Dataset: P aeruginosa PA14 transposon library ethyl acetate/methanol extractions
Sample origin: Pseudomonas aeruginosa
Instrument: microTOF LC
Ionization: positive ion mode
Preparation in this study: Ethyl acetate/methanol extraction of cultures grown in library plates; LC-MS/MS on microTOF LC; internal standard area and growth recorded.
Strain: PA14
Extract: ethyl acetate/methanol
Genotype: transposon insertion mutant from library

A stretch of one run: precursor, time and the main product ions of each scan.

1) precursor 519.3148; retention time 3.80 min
260.162 | 1.00
261.169 | 0.20
258.143 | 0.11
262.165 | 0.06
254.116 | 0.05
180.107 | 0.05
234.132 | 0.05
284.007 | 0.05
325.085 | 0.05
133.143 | 0.05
346.184 | 0.04
112.108 | 0.04

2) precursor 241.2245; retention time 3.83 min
159.067 | 1.00
172.076 | 0.36
184.076 | 0.23
185.082 | 0.21
168.082 | 0.08
130.065 | 0.07
173.083 | 0.07
186.090 | 0.05

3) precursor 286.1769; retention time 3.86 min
286.180 | 1.00
184.076 | 0.38
159.065 | 0.19
160.079 | 0.18
175.072 | 0.18
200.066 | 0.15
146.055 | 0.14
198.096 | 0.13
244.943 | 0.11
174.059 | 0.10
199.093 | 0.10
239.083 | 0.10
130.065 | 0.10
177.040 | 0.09
188.066 | 0.09
186.085 | 0.09
118.063 | 0.08
155.072 | 0.08
270.181 | 0.08
245.142 | 0.08
158.063 | 0.08
144.044 | 0.07
156.050 | 0.07
172.072 | 0.07
189.078 | 0.07
244.176 | 0.07
119.083 | 0.07
171.095 | 0.07
178.017 | 0.07
240.134 | 0.07
106.084 | 0.06
269.172 | 0.06
212.100 | 0.04

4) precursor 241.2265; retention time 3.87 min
159.067 | 1.00
172.076 | 0.30
184.076 | 0.22
185.075 | 0.17
173.087 | 0.16
202.789 | 0.10
219.088 | 0.09
170.087 | 0.09
92.047 | 0.08
227.018 | 0.08
131.976 | 0.08
186.086 | 0.07
194.906 | 0.06
168.090 | 0.06
105.042 | 0.05

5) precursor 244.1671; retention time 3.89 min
244.169 | 1.00
159.066 | 0.51
172.075 | 0.16
185.083 | 0.09
160.070 | 0.09
175.058 | 0.09
208.934 | 0.07
130.063 | 0.06
234.005 | 0.04
158.055 | 0.03
242.151 | 0.03
184.076 | 0.03
198.105 | 0.03
213.110 | 0.02
170.104 | 0.02

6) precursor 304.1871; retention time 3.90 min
286.180 | 1.00
287.184 | 0.29
175.064 | 0.25
159.070 | 0.16
158.060 | 0.12
184.073 | 0.10
132.042 | 0.09
146.059 | 0.09
188.066 | 0.08
120.052 | 0.08
187.050 | 0.08
288.179 | 0.08
268.185 | 0.08
130.065 | 0.07
200.120 | 0.07
227.143 | 0.07
186.109 | 0.07
196.083 | 0.06
201.086 | 0.06
284.157 | 0.06
304.189 | 0.06
176.073 | 0.06
160.076 | 0.06
216.089 | 0.06
257.163 | 0.06
161.082 | 0.05
172.080 | 0.05
211.105 | 0.05
262.175 | 0.05
154.058 | 0.05
156.082 | 0.05
173.076 | 0.05
239.152 | 0.05
273.261 | 0.05

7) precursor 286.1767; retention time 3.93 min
286.179 | 1.00
198.092 | 0.28
184.073 | 0.21
183.071 | 0.20
173.085 | 0.17
146.063 | 0.15
200.067 | 0.15
160.072 | 0.14
159.074 | 0.13
175.061 | 0.12
240.133 | 0.12
270.189 | 0.12
185.085 | 0.12
172.076 | 0.11
268.167 | 0.10
226.121 | 0.10
258.842 | 0.09
120.024 | 0.08
162.046 | 0.08
199.089 | 0.08
201.077 | 0.07
244.166 | 0.07
158.061 | 0.07
176.070 | 0.07
209.085 | 0.07
278.863 | 0.07
174.050 | 0.06
186.063 | 0.06
196.074 | 0.06
147.066 | 0.06
210.097 | 0.06
254.156 | 0.06
212.153 | 0.05
225.120 | 0.05
161.070 | 0.05
269.177 | 0.05

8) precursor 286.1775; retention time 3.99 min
286.179 | 1.00
198.091 | 0.36
183.068 | 0.21
184.077 | 0.15
175.062 | 0.15
186.054 | 0.11
160.075 | 0.09
159.063 | 0.08
185.085 | 0.08
158.059 | 0.08
199.094 | 0.07
172.075 | 0.07
174.057 | 0.06
176.070 | 0.06
156.082 | 0.05
162.052 | 0.05
254.156 | 0.04
212.105 | 0.04
202.078 | 0.03
216.905 | 0.03
163.054 | 0.03
132.079 | 0.03
265.010 | 0.03
168.077 | 0.03
244.165 | 0.03
245.142 | 0.03
115.049 | 0.02
188.061 | 0.02
131.063 | 0.02
147.070 | 0.02
171.069 | 0.02
200.086 | 0.02
146.055 | 0.02
189.069 | 0.02
240.144 | 0.02
284.202 | 0.02

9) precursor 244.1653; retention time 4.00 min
159.067 | 1.00
186.058 | 0.88
172.076 | 0.71
185.076 | 0.63
202.090 | 0.38
115.981 | 0.34
164.917 | 0.34
188.071 | 0.33
158.063 | 0.31
175.061 | 0.30
115.056 | 0.25
201.068 | 0.23
120.038 | 0.22
173.110 | 0.22
184.076 | 0.22

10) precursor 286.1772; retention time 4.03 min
286.179 | 1.00
198.092 | 0.38
159.067 | 0.26
184.076 | 0.23
188.069 | 0.15
172.075 | 0.14
183.067 | 0.14
175.061 | 0.13
162.055 | 0.09
158.060 | 0.08
160.076 | 0.08
185.079 | 0.08
202.078 | 0.06
186.061 | 0.05
270.186 | 0.05
199.098 | 0.05
210.088 | 0.05
211.096 | 0.05
212.110 | 0.04
226.120 | 0.04
146.055 | 0.04
200.070 | 0.04
256.100 | 0.04
228.159 | 0.04
268.174 | 0.04
121.032 | 0.04
156.087 | 0.04
196.078 | 0.04
241.144 | 0.03
240.139 | 0.03
147.028 | 0.03
238.118 | 0.03
173.087 | 0.03
201.086 | 0.03
154.066 | 0.03
176.066 | 0.02

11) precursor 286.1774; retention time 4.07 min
286.178 | 1.00
198.092 | 0.41
184.075 | 0.33
159.069 | 0.29
172.075 | 0.14
212.105 | 0.14
186.063 | 0.11
162.050 | 0.10
160.070 | 0.10
185.078 | 0.09
158.060 | 0.08
200.072 | 0.07
183.074 | 0.07
171.061 | 0.06
226.123 | 0.06
199.097 | 0.06
146.059 | 0.05
180.077 | 0.05
156.078 | 0.05
175.063 | 0.05
211.096 | 0.05
145.057 | 0.04
132.042 | 0.04
197.080 | 0.04
174.051 | 0.04
186.153 | 0.04
188.065 | 0.03
256.060 | 0.03
223.145 | 0.03
284.180 | 0.03
116.050 | 0.03
246.927 | 0.03
157.047 | 0.03
189.069 | 0.03
240.126 | 0.03
130.072 | 0.02

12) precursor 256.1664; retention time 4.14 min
175.062 | 1.00
186.054 | 0.66
188.069 | 0.40
159.067 | 0.31
184.078 | 0.25
147.063 | 0.23
146.060 | 0.22
172.072 | 0.21
202.088 | 0.15
189.075 | 0.12
216.098 | 0.10
201.077 | 0.09
118.063 | 0.08
158.055 | 0.08
242.029 | 0.08
256.164 | 0.08
140.094 | 0.06
162.054 | 0.06
185.088 | 0.06
210.069 | 0.06
197.075 | 0.05
200.066 | 0.05
132.042 | 0.05
160.073 | 0.05
227.018 | 0.05
154.105 | 0.05
242.108 | 0.05
187.067 | 0.04
228.143 | 0.04
128.977 | 0.04
244.056 | 0.04

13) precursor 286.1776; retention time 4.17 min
286.179 | 1.00
159.067 | 0.78
198.090 | 0.41
184.073 | 0.36
162.054 | 0.27
172.074 | 0.26
186.084 | 0.24
185.081 | 0.19
175.064 | 0.18
183.068 | 0.18
158.054 | 0.15
160.072 | 0.12
146.062 | 0.09
199.097 | 0.08
176.068 | 0.08
188.067 | 0.07
212.103 | 0.07
241.137 | 0.06
200.079 | 0.06
284.202 | 0.06
226.121 | 0.05
240.136 | 0.05
202.091 | 0.05
130.065 | 0.05
174.055 | 0.05
268.169 | 0.04
228.142 | 0.04
196.078 | 0.04
189.074 | 0.04
161.070 | 0.04
216.098 | 0.04
270.187 | 0.03
144.042 | 0.03
227.123 | 0.03

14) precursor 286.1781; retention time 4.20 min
286.179 | 1.00
159.067 | 0.46
198.090 | 0.38
184.075 | 0.22
172.074 | 0.19
186.084 | 0.16
185.082 | 0.10
183.065 | 0.09
162.052 | 0.09
158.059 | 0.09
240.138 | 0.08
212.103 | 0.07
175.062 | 0.07
199.093 | 0.07
160.072 | 0.06
284.203 | 0.06
188.070 | 0.04
176.071 | 0.04
130.064 | 0.04
174.054 | 0.04
145.046 | 0.04
202.085 | 0.04
156.076 | 0.04
270.183 | 0.04
132.041 | 0.03
228.138 | 0.03
146.060 | 0.03
214.120 | 0.03
147.068 | 0.03
200.097 | 0.03
201.075 | 0.03
173.083 | 0.03
154.063 | 0.03
268.167 | 0.03
168.078 | 0.02

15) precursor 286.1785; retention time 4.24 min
286.179 | 1.00
159.067 | 0.51
198.089 | 0.46
184.074 | 0.31
162.052 | 0.19
186.083 | 0.14
175.061 | 0.11
212.106 | 0.11
172.075 | 0.10
183.067 | 0.10
158.059 | 0.10
185.082 | 0.09
199.093 | 0.07
160.070 | 0.07
176.068 | 0.05
226.121 | 0.05
146.059 | 0.05
240.134 | 0.05
174.057 | 0.05
188.067 | 0.05
156.079 | 0.04
200.088 | 0.03
202.086 | 0.03
284.200 | 0.03
254.155 | 0.03
173.082 | 0.03
187.061 | 0.03
171.064 | 0.03
163.056 | 0.02
182.094 | 0.02

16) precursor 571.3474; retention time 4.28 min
286.180 | 1.00
287.185 | 0.29
288.193 | 0.21
198.087 | 0.07
406.914 | 0.04

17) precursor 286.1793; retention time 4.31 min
286.180 | 1.00
159.067 | 0.48
198.091 | 0.45
184.075 | 0.38
172.075 | 0.18
183.066 | 0.16
162.054 | 0.13
199.094 | 0.13
185.080 | 0.10
158.059 | 0.10
160.074 | 0.09
212.107 | 0.08
175.061 | 0.07
240.136 | 0.07
188.069 | 0.07
226.120 | 0.07
176.070 | 0.06
186.075 | 0.05
174.056 | 0.05
146.059 | 0.04
156.078 | 0.04
202.082 | 0.04
171.068 | 0.03
173.082 | 0.03
268.167 | 0.03
145.052 | 0.02
284.199 | 0.02
130.063 | 0.02
241.141 | 0.02
132.044 | 0.02
210.088 | 0.02
270.180 | 0.02

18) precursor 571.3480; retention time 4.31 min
286.180 | 1.00
288.194 | 0.12
287.182 | 0.11
159.071 | 0.05

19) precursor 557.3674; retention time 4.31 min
270.184 | 1.00
286.181 | 1.00
272.194 | 0.33
287.180 | 0.28
288.193 | 0.17
271.192 | 0.14
273.205 | 0.12
198.096 | 0.11
140.063 | 0.08
289.196 | 0.07
446.213 | 0.07
222.022 | 0.07
384.086 | 0.07
245.102 | 0.06
126.972 | 0.06
172.071 | 0.06
188.062 | 0.06
219.173 | 0.06
363.155 | 0.06
326.211 | 0.05
257.101 | 0.05
290.216 | 0.05
301.077 | 0.05
213.156 | 0.05
246.141 | 0.05
269.239 | 0.05
283.276 | 0.04
159.074 | 0.04
284.729 | 0.04

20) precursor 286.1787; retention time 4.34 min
159.068 | 1.00
286.179 | 0.89
198.090 | 0.45
184.075 | 0.36
162.054 | 0.35
172.074 | 0.31
186.088 | 0.25
175.062 | 0.16
158.058 | 0.16
183.066 | 0.15
185.082 | 0.13
284.197 | 0.10
188.068 | 0.08
240.138 | 0.08
199.093 | 0.08
156.080 | 0.07
130.065 | 0.07
268.163 | 0.07
226.122 | 0.07
146.061 | 0.07
212.104 | 0.06
202.084 | 0.06
270.188 | 0.06
173.081 | 0.06
160.068 | 0.05
196.075 | 0.05

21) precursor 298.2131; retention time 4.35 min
298.213 | 1.00
172.076 | 0.57
159.068 | 0.39
296.200 | 0.28
173.079 | 0.27
184.077 | 0.10
160.105 | 0.10
225.110 | 0.08
186.056 | 0.08
188.078 | 0.08
224.174 | 0.08
198.087 | 0.08
135.062 | 0.07
158.929 | 0.07
197.084 | 0.07
162.054 | 0.07
175.059 | 0.07
130.065 | 0.06
176.066 | 0.06
191.160 | 0.06
291.097 | 0.06
185.084 | 0.06
145.052 | 0.05
212.097 | 0.05
228.133 | 0.05
258.185 | 0.05
174.059 | 0.05
230.082 | 0.05
236.115 | 0.05
284.200 | 0.05
240.138 | 0.05

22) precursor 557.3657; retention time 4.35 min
270.185 | 1.00
272.199 | 0.82
286.179 | 0.56
288.195 | 0.41
289.197 | 0.16
273.193 | 0.14
287.190 | 0.12
245.130 | 0.11
538.276 | 0.11
268.247 | 0.10
271.184 | 0.09
378.176 | 0.09
396.122 | 0.09
472.856 | 0.08
267.006 | 0.08
340.655 | 0.08
336.913 | 0.08
338.295 | 0.08
212.106 | 0.06
268.164 | 0.06
271.273 | 0.06
399.185 | 0.06
510.357 | 0.06
196.118 | 0.05
282.033 | 0.05
274.188 | 0.05
298.230 | 0.05
426.153 | 0.05
443.203 | 0.05
273.018 | 0.05

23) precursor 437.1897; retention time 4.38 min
437.193 | 1.00
229.145 | 0.17
212.143 | 0.09
211.146 | 0.07
214.956 | 0.06
355.988 | 0.06
201.095 | 0.06
328.160 | 0.06
244.135 | 0.06
399.108 | 0.06
390.925 | 0.05
303.115 | 0.05
416.185 | 0.05
423.224 | 0.05

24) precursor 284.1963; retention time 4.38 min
159.067 | 1.00
198.090 | 0.81
184.075 | 0.69
284.198 | 0.45
172.079 | 0.28
158.060 | 0.24
175.060 | 0.23
160.074 | 0.20
186.058 | 0.20
212.102 | 0.18
162.055 | 0.12
188.069 | 0.12
176.069 | 0.12
200.079 | 0.10
146.059 | 0.09
185.083 | 0.09
183.067 | 0.09
174.055 | 0.08
156.078 | 0.08
199.086 | 0.08
171.065 | 0.07
240.133 | 0.07
197.084 | 0.07
226.121 | 0.07
227.123 | 0.07
189.076 | 0.07
173.080 | 0.06
130.066 | 0.05
201.073 | 0.04
187.094 | 0.04
67.055 | 0.04
148.065 | 0.04
202.081 | 0.04
213.117 | 0.04
268.168 | 0.04

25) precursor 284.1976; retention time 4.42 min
159.068 | 1.00
284.198 | 0.83
198.090 | 0.82
184.075 | 0.43
172.076 | 0.27
188.071 | 0.19
212.103 | 0.17
162.054 | 0.17
183.068 | 0.16
160.073 | 0.13
186.077 | 0.13
199.096 | 0.13
175.064 | 0.12
268.177 | 0.10
174.055 | 0.10
158.060 | 0.09
240.133 | 0.09
197.082 | 0.09
185.083 | 0.07
146.059 | 0.06
200.079 | 0.06
176.062 | 0.05
173.082 | 0.05
130.062 | 0.05
258.144 | 0.05
196.073 | 0.05
242.187 | 0.05
171.061 | 0.05
226.122 | 0.04
201.108 | 0.04

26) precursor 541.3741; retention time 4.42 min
270.184 | 1.00
272.199 | 0.91
271.188 | 0.18
273.204 | 0.10

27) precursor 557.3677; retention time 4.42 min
272.199 | 1.00
270.184 | 0.91
288.193 | 0.67
289.202 | 0.15
286.179 | 0.12
273.201 | 0.11
284.197 | 0.10
271.187 | 0.09
185.084 | 0.04

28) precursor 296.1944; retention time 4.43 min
159.063 | 1.00
172.078 | 0.69
227.161 | 0.22
296.195 | 0.22
238.954 | 0.21
281.166 | 0.21
144.082 | 0.18
225.139 | 0.18
276.155 | 0.18
198.078 | 0.17
176.061 | 0.16
186.096 | 0.16
160.080 | 0.16
177.048 | 0.15
242.147 | 0.15
183.078 | 0.15
212.097 | 0.15
130.065 | 0.14
224.117 | 0.14
158.063 | 0.13
210.090 | 0.13
154.065 | 0.12
173.094 | 0.12
199.102 | 0.12
206.042 | 0.12
234.170 | 0.12
208.161 | 0.11
228.133 | 0.11
175.105 | 0.09
200.114 | 0.09
211.096 | 0.09

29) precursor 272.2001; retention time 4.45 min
272.202 | 1.00
159.068 | 0.46
270.186 | 0.34
184.075 | 0.21
172.075 | 0.19
185.082 | 0.11
186.089 | 0.06
173.080 | 0.05
160.072 | 0.05
168.081 | 0.03
198.089 | 0.03

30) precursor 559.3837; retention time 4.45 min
272.200 | 1.00
288.194 | 0.80
270.186 | 0.56
289.198 | 0.20
273.196 | 0.17
271.185 | 0.10

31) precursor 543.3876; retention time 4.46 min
272.203 | 1.00
270.184 | 0.69
271.186 | 0.35
288.191 | 0.27
273.200 | 0.19
286.172 | 0.10
299.145 | 0.09
256.019 | 0.08
269.261 | 0.08
451.494 | 0.08
484.163 | 0.08
284.200 | 0.08
196.092 | 0.07
296.999 | 0.07
442.478 | 0.07
294.182 | 0.07
86.093 | 0.06
172.080 | 0.06
120.080 | 0.06
129.107 | 0.06
525.984 | 0.06
215.995 | 0.05
311.192 | 0.05
395.475 | 0.05
455.172 | 0.05
386.476 | 0.05
130.065 | 0.05
252.269 | 0.05
253.080 | 0.05
370.959 | 0.05
274.201 | 0.04

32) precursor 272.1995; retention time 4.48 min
272.200 | 1.00
270.184 | 0.41
159.067 | 0.40
184.074 | 0.24
172.075 | 0.17
185.081 | 0.16
173.078 | 0.05
186.085 | 0.05
160.072 | 0.05
168.079 | 0.04
175.064 | 0.04
198.089 | 0.02

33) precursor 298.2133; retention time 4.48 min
298.216 | 1.00
172.073 | 0.47
159.067 | 0.46
160.073 | 0.16
296.194 | 0.16
173.078 | 0.15
198.086 | 0.11
158.057 | 0.05
144.044 | 0.04
174.816 | 0.04
183.074 | 0.03
186.085 | 0.03
174.055 | 0.03
185.080 | 0.03
197.155 | 0.03
175.056 | 0.03
197.084 | 0.03
199.101 | 0.03
212.101 | 0.03
225.024 | 0.03
216.103 | 0.03
145.041 | 0.03
240.138 | 0.03
146.063 | 0.02
211.123 | 0.02
224.107 | 0.02
192.096 | 0.02
196.905 | 0.02
226.122 | 0.02
225.120 | 0.02
282.290 | 0.02
162.046 | 0.02
184.094 | 0.02
229.087 | 0.02
228.133 | 0.02
207.968 | 0.02

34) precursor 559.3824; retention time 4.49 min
288.194 | 1.00
272.197 | 0.73
270.185 | 0.49
289.206 | 0.20
271.186 | 0.13
273.196 | 0.11
534.084 | 0.10
351.134 | 0.09
273.018 | 0.08
275.182 | 0.08
514.672 | 0.08
85.026 | 0.07
166.096 | 0.07
545.934 | 0.07
274.188 | 0.06
362.998 | 0.06
169.091 | 0.05
546.112 | 0.05
499.472 | 0.05
260.094 | 0.05
517.046 | 0.05
301.199 | 0.05
479.309 | 0.05
217.121 | 0.05
316.159 | 0.05
234.122 | 0.04
284.200 | 0.04
353.264 | 0.04

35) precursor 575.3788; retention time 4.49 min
288.195 | 1.00
289.194 | 0.27
286.189 | 0.21
287.184 | 0.12
359.787 | 0.08
300.204 | 0.07
430.084 | 0.07
297.977 | 0.06
275.130 | 0.06
261.164 | 0.05
557.808 | 0.05
303.105 | 0.05
414.186 | 0.04
475.146 | 0.04

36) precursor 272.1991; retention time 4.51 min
272.202 | 1.00
159.068 | 0.53
270.185 | 0.51
184.076 | 0.31
172.075 | 0.23
185.081 | 0.20
160.070 | 0.08
186.087 | 0.08
168.080 | 0.07
173.080 | 0.05
175.061 | 0.03
198.089 | 0.03
169.082 | 0.02

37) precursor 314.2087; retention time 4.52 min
314.209 | 1.00
159.068 | 0.71
172.074 | 0.35
146.063 | 0.27
184.077 | 0.26
162.058 | 0.18
158.060 | 0.15
130.064 | 0.15
212.105 | 0.15
186.093 | 0.14
198.090 | 0.14
160.076 | 0.12
173.076 | 0.12
176.072 | 0.12
175.060 | 0.12
199.093 | 0.11
183.064 | 0.10
161.074 | 0.09
296.203 | 0.09
200.109 | 0.09
132.041 | 0.09
196.080 | 0.09
185.072 | 0.08
210.097 | 0.08
242.148 | 0.06
297.201 | 0.06
226.087 | 0.06
116.049 | 0.06
202.090 | 0.05
211.096 | 0.05
225.110 | 0.05
241.137 | 0.05
229.077 | 0.05
230.120 | 0.05
254.156 | 0.05
170.089 | 0.05

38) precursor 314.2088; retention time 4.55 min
314.210 | 1.00
159.066 | 0.49
172.075 | 0.41
184.073 | 0.20
185.081 | 0.14
212.106 | 0.14
183.063 | 0.13
174.055 | 0.12
162.057 | 0.12
186.083 | 0.11
175.058 | 0.11
176.065 | 0.10
216.102 | 0.09
188.064 | 0.09
198.092 | 0.08
230.116 | 0.08
158.064 | 0.08
296.200 | 0.08
224.107 | 0.08
170.084 | 0.08
210.093 | 0.07
312.195 | 0.07
211.105 | 0.07
200.106 | 0.06
160.072 | 0.06
202.081 | 0.06
173.079 | 0.06
199.099 | 0.05
156.081 | 0.05
171.069 | 0.05
196.076 | 0.05
197.074 | 0.04
214.112 | 0.04
140.146 | 0.04
142.062 | 0.04
245.142 | 0.04

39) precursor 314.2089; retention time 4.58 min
314.210 | 1.00
159.066 | 0.54
184.072 | 0.35
172.074 | 0.30
175.060 | 0.23
188.070 | 0.15
162.055 | 0.14
198.087 | 0.10
176.069 | 0.10
296.199 | 0.09
183.067 | 0.08
160.073 | 0.08
186.090 | 0.08
297.205 | 0.07
185.083 | 0.07
212.110 | 0.06
216.100 | 0.06
196.073 | 0.06
200.101 | 0.05
174.053 | 0.05
173.080 | 0.04
225.110 | 0.04
158.058 | 0.04
224.102 | 0.03
211.100 | 0.03
312.187 | 0.03
210.115 | 0.03
156.073 | 0.03
170.054 | 0.03
199.105 | 0.03
146.054 | 0.03
202.086 | 0.03
237.125 | 0.02
132.046 | 0.02
201.909 | 0.02
222.089 | 0.02

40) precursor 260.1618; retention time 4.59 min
260.163 | 1.00
175.062 | 0.50
146.057 | 0.17
186.055 | 0.15
147.065 | 0.12
188.071 | 0.09
176.063 | 0.06
258.151 | 0.05
159.063 | 0.04
158.071 | 0.03
189.073 | 0.03
187.065 | 0.03
185.162 | 0.02
160.071 | 0.02
